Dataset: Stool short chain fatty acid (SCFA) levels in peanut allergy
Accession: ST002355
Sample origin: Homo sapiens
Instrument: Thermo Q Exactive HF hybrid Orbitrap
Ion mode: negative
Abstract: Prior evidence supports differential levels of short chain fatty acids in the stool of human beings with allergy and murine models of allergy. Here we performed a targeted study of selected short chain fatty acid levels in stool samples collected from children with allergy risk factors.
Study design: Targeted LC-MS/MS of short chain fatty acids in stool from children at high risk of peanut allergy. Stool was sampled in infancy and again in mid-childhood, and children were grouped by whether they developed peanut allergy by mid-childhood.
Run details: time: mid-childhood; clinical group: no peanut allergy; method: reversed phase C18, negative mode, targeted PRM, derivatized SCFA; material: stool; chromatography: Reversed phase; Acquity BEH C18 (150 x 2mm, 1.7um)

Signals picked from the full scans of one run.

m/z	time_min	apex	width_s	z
168.9473	5.24	8.2e3	3	-
377.8568	5.24	7.3e3	4	-
424.9109	5.24	7.0e3	2	-
158.8917	5.24	6.9e3	5	-
368.9187	5.24	6.5e3	10	-
162.9071	5.24	6.4e3	3	-
411.8542	5.25	1.1e4	16	-
218.9694	5.25	1.0e4	50	-
204.9657	5.25	8.8e3	6	-
318.8744	5.25	1.0e4	24	-
196.8840	5.25	7.6e3	14	-
273.9228	5.25	6.6e3	5	-
207.0503	5.25	6.4e3	3	-
209.9180	5.25	8.2e3	10	-
192.9700	5.25	6.2e3	2	-
308.9114	5.26	8.1e3	10	-
169.8325	5.27	1.0e4	15	-
257.0483	5.27	9.1e3	2	-
265.9100	5.27	8.3e3	12	-
191.9302	5.27	8.0e3	3	-
460.8564	5.27	6.3e3	6	-
282.9530	5.27	6.2e3	3	-
173.9359	5.27	6.1e3	6	-
174.9130	5.27	1.8e4	7	-
235.8598	5.27	9.3e3	7	-
175.0600	5.27	8.5e3	15	-
173.0444	5.27	6.8e3	5	-
152.8824	5.27	6.8e3	4	-
350.0600	5.28	8.0e3	3	-
164.8349	5.28	7.9e3	7	-
165.9294	5.28	7.5e3	17	-
213.0372	5.28	7.5e3	16	-
187.9103	5.28	7.2e3	7	-
166.9600	5.28	7.2e3	2	-
258.8914	5.28	6.5e3	3	-
375.8430	5.28	6.3e3	7	-
357.1048	5.28	2.1e4	3	-
299.8406	5.28	8.1e3	2	-
183.9135	5.28	7.6e3	7	-
168.9472	5.29	8.9e3	5	-
254.9051	5.29	8.6e3	11	-
272.8798	5.29	8.5e3	17	-
312.9348	5.29	6.6e3	6	-
215.0665	5.29	6.4e3	5	-
340.1144	5.29	9.1e3	3	-
184.8886	5.29	6.6e3	5	-
242.8867	5.29	6.4e3	1	-
330.0857	5.30	1.2e4	2	-
362.0966	5.30	7.9e3	3	-
320.8903	5.30	7.7e3	7	-
239.8959	5.30	7.3e3	15	-
189.0290	5.30	6.9e3	7	-
168.8351	5.30	9.0e3	12	-
274.9597	5.30	7.4e3	5	-
470.8853	5.31	7.5e3	4	-
198.9217	5.31	7.5e3	7	-
319.8884	5.31	6.7e3	7	-
191.9297	5.31	6.3e3	2	-
216.9363	5.31	2.5e4	99	-
456.2489	5.31	1.2e4	2	-
282.8794	5.31	6.2e3	2	-
174.9958	5.32	1.8e4	10	-
181.0150	5.32	1.1e4	10	-
464.8683	5.32	8.7e3	12	-
317.9214	5.32	7.3e3	4	-
231.0867	5.32	6.8e3	2	-
172.8291	5.32	6.3e3	10	-
348.1671	5.32	1.3e4	4	-
180.9301	5.32	9.3e3	3	-
203.0915	5.32	8.5e3	9	-
163.0388	5.32	6.3e3	2	-
224.9024	5.32	6.2e3	2	-
215.0090	5.32	3.0e4	3	-
421.2758	5.32	1.9e4	3	-
267.9232	5.32	1.0e4	18	-
271.1183	5.32	8.3e3	4	-
377.8568	5.32	7.6e3	4	-
191.9301	5.32	7.6e3	2	-
200.0094	5.32	6.4e3	5	-
199.8040	5.32	6.3e3	3	-
256.9201	5.32	6.2e3	4	-
324.9419	5.33	9.4e3	6	-
352.8727	5.33	8.4e3	26	-
199.0015	5.33	7.7e3	12	-
353.2016	5.33	7.3e3	1	-
430.9275	5.33	7.1e3	6	-
246.9228	5.33	7.0e3	4	-
284.9060	5.33	6.3e3	5	-
314.9234	5.33	8.7e3	32	-
352.9115	5.33	6.4e3	6	-
301.9340	5.33	6.3e3	3	-
222.9187	5.34	7.5e3	10	-
247.8895	5.34	7.3e3	5	-
209.0116	5.34	7.8e3	5	-
198.9217	5.34	6.4e3	2	-
306.0863	5.35	9.0e3	3	-
220.9231	5.35	8.7e3	15	-
257.0484	5.35	6.6e3	4	-
304.0891	5.36	2.5e4	4	-
238.0826	5.36	1.8e4	3	-
